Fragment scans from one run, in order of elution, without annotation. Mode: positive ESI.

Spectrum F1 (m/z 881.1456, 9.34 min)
strong (>30%): 99.078 101.095 115.073 117.091 175.131 204.155 233.174 262.194 291.215
medium (5-30%): 87.043 135.103 157.121 159.138 195.151 215.164 224.175 291.721 300.221 349.258 349.765 367.272 387.284 425.309 465.343 599.436 878.631 879.309 879.618

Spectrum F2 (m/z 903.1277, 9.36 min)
strong (>30%): 903.127
medium (5-30%): 900.147 900.650 901.151 901.628
weak (<5%): 99.079 117.090 175.132 233.174 244.165 273.185 302.205 331.217 389.249 447.292 505.337 563.376 621.417 622.420 679.461 680.467 737.501 738.512 795.543 853.588 892.139 899.133 899.639

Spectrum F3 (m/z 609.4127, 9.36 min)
strong (>30%): 609.413
medium (5-30%): 186.126 389.249
weak (<5%): 81.028 87.043 101.095 157.120 215.145 233.175 244.165 247.826 267.174 325.220 409.264 438.295 438.785 447.297 467.308 467.813 496.324 503.315 505.333 525.349 563.383

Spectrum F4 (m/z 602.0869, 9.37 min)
strong (>30%): 81.030 99.078 115.075 117.090 157.102 157.120 175.133 186.123 228.818 244.167 247.828 248.166 273.189 302.210 380.248 389.255 409.268 438.787 447.288 467.308 505.331 563.378 599.409 599.729
medium (5-30%): 215.147 305.869 409.763 438.287

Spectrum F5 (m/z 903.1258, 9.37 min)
strong (>30%): 903.127
medium (5-30%): 900.148 900.650 901.150 901.623
weak (<5%): 99.081 101.095 115.074 117.089 175.132 186.123 215.144 389.250 447.291 505.333 563.376 564.384 621.419 622.420 679.461 680.457 737.500 738.505 795.544 796.546 853.589 854.583 899.645

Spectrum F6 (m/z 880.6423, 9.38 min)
strong (>30%): 87.043 101.095 108.084 115.074 117.090 175.132 204.154 233.173 262.194 291.217
medium (5-30%): 99.079 137.105 157.122 159.137 166.126 200.119 229.139 231.161 234.179 291.719 292.220 309.226 320.238 349.258 407.299 425.314 483.353 657.473

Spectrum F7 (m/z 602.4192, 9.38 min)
strong (>30%): 81.029 87.041 99.080 117.090 175.132 186.123 215.142 233.177 244.164 247.828 273.185 302.206 313.198 351.221 365.142 371.240 380.246 389.255 409.268 438.285 447.294 467.301 505.332 563.373 599.418 599.736
medium (5-30%): 267.175 409.771

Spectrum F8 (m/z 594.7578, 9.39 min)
strong (>30%): 108.085 115.075 117.089 137.107 175.133 186.123 233.173 310.310
medium (5-30%): 81.030 87.042 99.079 101.093 157.104 157.121 166.127 176.135 176.788 195.146 195.805 215.154 244.165 273.192 291.221 331.214 389.248 447.296 505.333 563.373

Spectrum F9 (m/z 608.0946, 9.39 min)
strong (>30%): 81.030 87.043 99.080 117.090 157.123 186.124 233.175 244.167 247.830 267.175 273.186 286.856 305.873 380.249 389.254 409.261 447.297 467.303 496.327 505.341 563.371
medium (5-30%): 101.095 175.133 313.196 331.209 371.240 438.286 605.482

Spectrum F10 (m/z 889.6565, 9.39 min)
strong (>30%): 87.043 99.080 101.095 115.074 117.090 157.121 175.132 186.124 215.145 233.174 244.166 273.187 302.209 331.226 389.253 447.291 505.336 563.375 621.418 679.457 737.504 795.543 853.589 887.601 888.101
medium (5-30%): 360.249 622.422 738.509

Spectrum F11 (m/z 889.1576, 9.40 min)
strong (>30%): 99.079 101.095 117.090 157.122 175.132 186.123 215.145 233.175 244.165 273.188 302.207 389.255 447.292 505.335 563.379 621.419 679.460 737.502 795.542 853.590 887.601
medium (5-30%): 81.030 87.043 115.074 159.136 331.224 738.501 796.552

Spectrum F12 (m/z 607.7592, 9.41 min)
strong (>30%): 81.031 87.043 99.080 117.090 157.099 157.124 175.133 186.123 215.145 228.815 233.176 244.160 247.827 255.156 267.177 273.186 302.215 305.873 342.220 380.240 389.250 409.268 409.765 447.298 448.300 467.312 505.337 563.378

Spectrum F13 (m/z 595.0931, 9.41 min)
strong (>30%): 87.043 99.081 108.085 117.089 166.126 175.133 195.149 195.802 310.309
medium (5-30%): 101.095 115.073 118.093 137.106 157.120 177.116 186.126 196.138 204.154 206.135 215.149 233.176 244.164 273.194 331.203 387.229 389.250 447.296 505.334

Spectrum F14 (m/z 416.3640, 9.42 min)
strong (>30%): 151.075 152.080 416.367
medium (5-30%): 80.052 85.100 91.040 122.072 123.080 135.078 137.064 150.067 163.079 164.083 164.115 165.084 173.095 177.070 191.104 192.105 205.121 374.309 380.143 414.316
weak (<5%): 107.084 166.081 189.126 219.134 345.133

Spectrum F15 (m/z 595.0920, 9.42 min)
strong (>30%): 87.042 99.079 108.085 117.090 137.106 157.121 175.131 186.124 244.165 310.307 447.292 505.338 563.373
medium (5-30%): 81.030 115.075 166.129 195.150 206.137 215.153 224.168 233.175 253.847 273.190 279.194 311.314 313.194 327.326 389.252

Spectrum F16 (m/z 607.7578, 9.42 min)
strong (>30%): 81.031 117.089 157.103 186.125 247.832 248.166 267.177 273.188 331.206 351.230 389.254 447.291 505.329 563.374 605.412 605.464
medium (5-30%): 87.043 175.132 206.138 215.146 244.169 286.853 305.872 325.207 525.344 554.371 564.379 604.425

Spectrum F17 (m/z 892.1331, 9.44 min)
strong (>30%): 99.080 101.094 117.090 157.121 175.132 215.145 233.172 244.166 273.188 302.208 331.230 389.254 447.294 505.336 563.381 621.417 679.462 737.502 795.544 853.587 888.102 888.610
medium (5-30%): 186.125 360.248 564.380 680.471 738.506 854.590

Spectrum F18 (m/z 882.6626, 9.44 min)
strong (>30%): 99.080 108.086 115.073 117.089 175.132 233.174 262.200 291.215 880.279 880.606 880.943 882.665
medium (5-30%): 87.042 101.095 157.120 159.138 166.126 176.136 204.154 320.237 349.260 378.278 407.300 425.311 541.407 599.444 879.297 879.615

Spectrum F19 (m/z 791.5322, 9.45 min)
strong (>30%): 789.056 791.535
medium (5-30%): 99.080 157.122 227.202 233.168 425.321 429.277 768.518 769.023 769.542 787.550 787.610 788.534 788.579 789.563
weak (<5%): 81.031 87.046 117.092 175.129 206.138 215.162 315.186 445.228 739.516 748.006 788.058 789.668

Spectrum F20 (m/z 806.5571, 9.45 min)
strong (>30%): 806.557
medium (5-30%): 87.042 99.079 101.069 117.094 175.134 505.309 755.514 801.623 802.613 802.878 803.537 803.619 804.072 804.578
weak (<5%): 101.093 118.096 121.101 242.185 259.184 293.193 302.200 359.243 397.275 447.285 494.570 704.579 777.527

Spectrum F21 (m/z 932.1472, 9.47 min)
strong (>30%): 932.148
medium (5-30%): 117.090 928.162 929.168 929.664 930.174 930.636
weak (<5%): 81.030 87.042 101.069 115.071 175.132 233.171 244.162 505.333 563.383 589.438 621.432 622.420 641.437 679.461 737.494 795.538 880.631 880.946 902.620 903.629 928.655

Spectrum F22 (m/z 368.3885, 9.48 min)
strong (>30%): 368.389
medium (5-30%): 366.139
weak (<5%): 88.079 159.114 186.189 284.289 286.981 325.201 365.134 366.362

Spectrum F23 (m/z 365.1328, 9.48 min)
strong (>30%): 365.135
weak (<5%): 98.898 141.848 243.094 256.288 272.942 325.248 362.697

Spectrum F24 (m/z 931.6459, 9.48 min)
strong (>30%): 931.646
medium (5-30%): 928.661 929.169 929.674
weak (<5%): 117.090 157.120 175.131 176.140 215.143 233.174 330.227 447.293 505.334 561.363 563.380 621.416 679.464 680.455 737.492 795.539 796.557 844.588 853.586 902.626 911.643 927.678 928.149 930.073

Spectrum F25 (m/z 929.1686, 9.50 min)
strong (>30%): 117.090 929.166
medium (5-30%): 87.043 99.078 115.071 175.131 233.169 313.199 331.210 389.252 447.300 505.331 563.372 564.380 619.401 621.423 679.456 680.459 737.500 738.501 795.537 853.597 911.640 925.667 926.681 927.145 927.202 927.646

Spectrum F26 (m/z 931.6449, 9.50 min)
strong (>30%): 931.647
medium (5-30%): 929.167 929.671
weak (<5%): 87.041 99.080 101.094 115.074 117.090 157.119 175.133 186.125 233.177 331.213 389.255 447.292 505.341 563.377 619.396 621.418 679.460 737.498 795.552 853.582 911.634 927.691 928.165 928.667 929.083

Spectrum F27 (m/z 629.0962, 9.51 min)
strong (>30%): 629.096
medium (5-30%): 117.089 186.123 233.172 267.181 447.294 625.498 627.455
weak (<5%): 81.029 87.043 99.078 115.076 175.131 215.141 244.166 247.831 273.166 313.196 325.217 380.249 438.288 496.330 554.368 603.414 621.425 626.767

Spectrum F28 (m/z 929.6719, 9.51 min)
strong (>30%): 929.672
medium (5-30%): 81.030 87.043 99.080 117.090 175.133 233.172 331.224 389.251 447.293 503.317 505.333 563.378 621.419 677.449 679.461 737.503 738.509 793.524 795.542 796.546 853.584 911.632 912.632 926.682 927.191 927.676 928.154

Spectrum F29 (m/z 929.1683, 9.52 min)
strong (>30%): 929.169
medium (5-30%): 87.042 117.090 175.133 389.251 447.292 505.333 563.379 621.424 679.460 680.458 737.507 795.541 853.589 911.628 926.695 927.191
weak (<5%): 215.145 244.166 273.183 302.210 331.225 445.280 622.420 738.502 796.547 920.637 927.609

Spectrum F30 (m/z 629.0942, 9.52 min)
strong (>30%): 629.095
medium (5-30%): 117.090 267.178 447.292 505.333 563.373
weak (<5%): 81.031 87.044 99.079 175.133 186.119 233.179 244.164 247.828 273.188 305.869 306.215 389.253 409.270 467.311 487.328 621.424 622.425 625.502 626.448 626.502 627.107 627.453

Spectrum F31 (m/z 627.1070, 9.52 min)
strong (>30%): 81.030 115.077 117.090 175.133 186.122 215.146 247.828 267.178 305.872 325.221 331.204 380.246 389.249 447.293 503.320 563.374 564.378 603.412 621.416 625.502
medium (5-30%): 157.103 157.123 409.262 496.323 624.431

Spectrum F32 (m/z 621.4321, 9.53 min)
strong (>30%): 81.028 108.085 115.074 117.090 175.131 186.122 233.175 247.830 267.178 273.189 409.266 438.292 447.290 467.308 505.343 618.747 619.079 619.370 619.430
medium (5-30%): 215.149 228.818 244.169 248.167 273.694 380.247 467.814 496.331 619.481

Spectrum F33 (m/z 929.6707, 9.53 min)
strong (>30%): 929.672
medium (5-30%): 117.090 175.133 233.169 302.206 389.253 447.288 505.336 563.374 621.417 679.458 737.499 738.507 795.548 853.588 911.620 926.698 927.185 927.687 928.160
weak (<5%): 99.079 115.075 331.224 564.377 680.461 796.540 854.601 920.654

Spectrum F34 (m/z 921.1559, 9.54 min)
strong (>30%): 87.042 99.080 117.089 157.121 175.131 186.122 215.144 233.173 244.165 273.186 302.208 331.228 389.252 447.295 505.337 563.378 621.422 677.973 679.458 737.504 795.541 916.618 917.126 917.623 918.129
medium (5-30%): 101.094 115.075 789.985

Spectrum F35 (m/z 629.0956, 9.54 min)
strong (>30%): 629.095
medium (5-30%): 117.090 247.828
weak (<5%): 81.031 157.121 175.133 186.124 215.143 233.171 244.162 267.177 286.855 305.876 317.167 371.237 380.250 389.252 438.291 447.291 487.328 496.331 505.337 563.368 621.422 625.497 626.502 627.447 627.478

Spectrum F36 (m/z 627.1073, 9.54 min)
strong (>30%): 81.030 99.078 117.091 186.126 215.145 244.164 247.829 248.163 267.177 305.870 325.220 371.239 409.268 447.289 467.308 505.332 563.376 621.420 622.426 625.503 627.107
medium (5-30%): 175.130 273.187 286.857 306.205 389.253 390.258 438.284

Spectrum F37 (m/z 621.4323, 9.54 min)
strong (>30%): 81.029 99.079 117.090 175.133 186.125 215.142 233.175 247.830 267.177 273.186 351.227 389.251 409.268 438.790 447.289 467.312 505.337 561.368 563.377 618.750 619.084 619.370 619.433 619.490
medium (5-30%): 115.074 302.208 409.773 467.810

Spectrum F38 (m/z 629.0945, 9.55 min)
strong (>30%): 629.095
weak (<5%): 81.029 99.079 117.090 175.132 186.121 215.151 233.175 244.164 247.830 267.177 273.188 302.208 305.867 306.205 317.172 389.253 409.270 438.287 447.292 467.307 496.329 505.338 563.374 621.419 625.499 627.109 627.443

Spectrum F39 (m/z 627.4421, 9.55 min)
strong (>30%): 81.030 99.078 117.089 186.123 215.149 244.165 247.829 267.179 273.187 313.200 317.171 325.220 331.216 380.249 389.246 409.272 438.293 447.296 505.333 563.376 621.423 625.501 627.448
medium (5-30%): 115.073 157.100 175.131 228.815 248.167

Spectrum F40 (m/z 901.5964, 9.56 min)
strong (>30%): 901.600
medium (5-30%): 87.043 878.597 879.097 899.120 899.621
weak (<5%): 81.028 99.080 101.095 115.072 117.091 175.132 200.124 203.128 244.161 258.164 389.255 649.414 707.451 754.505 850.085 855.587 879.601 880.100 881.572 897.653 898.673 900.037

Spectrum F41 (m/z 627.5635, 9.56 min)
strong (>30%): 81.045 117.112 175.164 186.158 215.187 233.218 247.873 267.229 273.240 317.232 325.282 389.326 409.351 447.379 505.432 563.481 621.534 625.618 627.569
medium (5-30%): 99.097 115.096 244.210 302.265 305.931 306.262 380.317 438.374 467.403

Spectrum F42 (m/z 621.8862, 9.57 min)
strong (>30%): 81.045 117.111 175.166 186.157 215.187 228.857 233.218 247.878 248.211 267.226 273.240 302.261 331.276 380.320 389.326 409.847 438.368 447.376 467.396 496.428 505.425 563.480 618.864 619.489 619.547
medium (5-30%): 325.279 371.314 409.348

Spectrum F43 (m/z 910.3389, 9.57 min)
strong (>30%): 87.060 99.100 101.113 108.106 115.097 117.113 175.167 233.219 262.247 291.275
medium (5-30%): 137.129 157.150 159.168 173.149 195.186 204.194 229.191 320.302 329.816 349.319 367.339 407.371 425.390 475.373 483.448 581.548 863.739 907.779

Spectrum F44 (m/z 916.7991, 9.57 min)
strong (>30%): 117.112 175.166 447.379 505.431 621.536 795.697 916.799
medium (5-30%): 87.060 99.098 101.114 115.096 157.153 186.158 215.185 233.215 244.213 273.238 291.272 302.266 331.291 389.327 563.478 679.589 680.592 737.646 853.746 914.319 914.824

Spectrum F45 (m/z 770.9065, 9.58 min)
strong (>30%): 590.774 591.776 752.888 753.888
medium (5-30%): 87.075 117.137 572.751 573.757 574.769 592.779 608.796 754.900 767.876
weak (<5%): 81.061 121.146 149.176 203.205 258.257 273.295 365.280 485.478 560.752 561.761 609.790 755.900 767.793 768.878 770.909

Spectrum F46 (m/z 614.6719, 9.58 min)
strong (>30%): 81.061 87.076 99.117 108.125 115.118 117.135 137.158 157.182 175.200 215.231 233.264 234.925 244.259 389.393 447.461 505.524
medium (5-30%): 101.134 159.196 166.191 186.193 195.876 262.298 273.289 302.318 311.328 425.484 429.433 611.698

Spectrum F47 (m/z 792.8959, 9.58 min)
strong (>30%): 792.901
weak (<5%): 81.058 86.089 117.132 165.185 166.163 175.199 186.187 231.242 285.320 381.830 446.413 464.474 469.484 482.496 563.588 566.092 612.769 689.698 747.784 748.776 769.321 772.895 773.927 789.857 790.363 790.904 790.971

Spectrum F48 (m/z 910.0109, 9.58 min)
strong (>30%): 99.118 117.135 175.199 233.262 262.297
medium (5-30%): 87.075 101.134 108.126 115.117 118.136 133.134 137.162 157.181 159.198 195.222 204.231 215.246 262.789 291.326 320.361 320.858 349.393 407.462 447.459 475.462 657.735 795.854 906.016

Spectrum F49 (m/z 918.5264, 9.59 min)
strong (>30%): 99.117 117.134 157.182 175.198 186.195 215.227 233.263 244.258 273.290 302.322 331.353 389.405 447.466 505.526 563.594 621.654 679.720 737.785 795.844 916.970
medium (5-30%): 87.076 101.134 115.118 159.198 273.791 790.287 853.910 911.975

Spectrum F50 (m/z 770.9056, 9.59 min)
strong (>30%): 590.775 752.892 753.896
medium (5-30%): 117.134 560.753 572.757 573.765 591.776 592.778 608.795 754.908 770.913
weak (<5%): 87.074 88.079 121.147 147.174 166.161 175.200 203.202 229.233 233.259 571.702 574.675 574.763 767.832 768.799 768.897 769.325

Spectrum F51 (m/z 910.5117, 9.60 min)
strong (>30%): 99.115 101.134 117.134 175.198 233.263 291.327
medium (5-30%): 87.076 102.138 108.126 115.118 137.156 157.180 159.200 166.189 195.223 204.235 224.757 262.296 309.346 320.355 349.392 367.404 407.454 475.476 541.600 657.718 715.788 893.950

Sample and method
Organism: Homo sapiens
Acquired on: maXis
Study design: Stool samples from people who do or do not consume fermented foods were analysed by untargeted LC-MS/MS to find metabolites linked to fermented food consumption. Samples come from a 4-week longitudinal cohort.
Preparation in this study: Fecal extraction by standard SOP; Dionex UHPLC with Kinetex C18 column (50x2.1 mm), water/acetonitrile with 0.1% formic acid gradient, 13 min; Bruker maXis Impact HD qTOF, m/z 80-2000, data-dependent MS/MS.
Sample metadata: material: feces
Data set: Danone fermentation study
Keywords: fecal, fermentation, fermented foods
MassIVE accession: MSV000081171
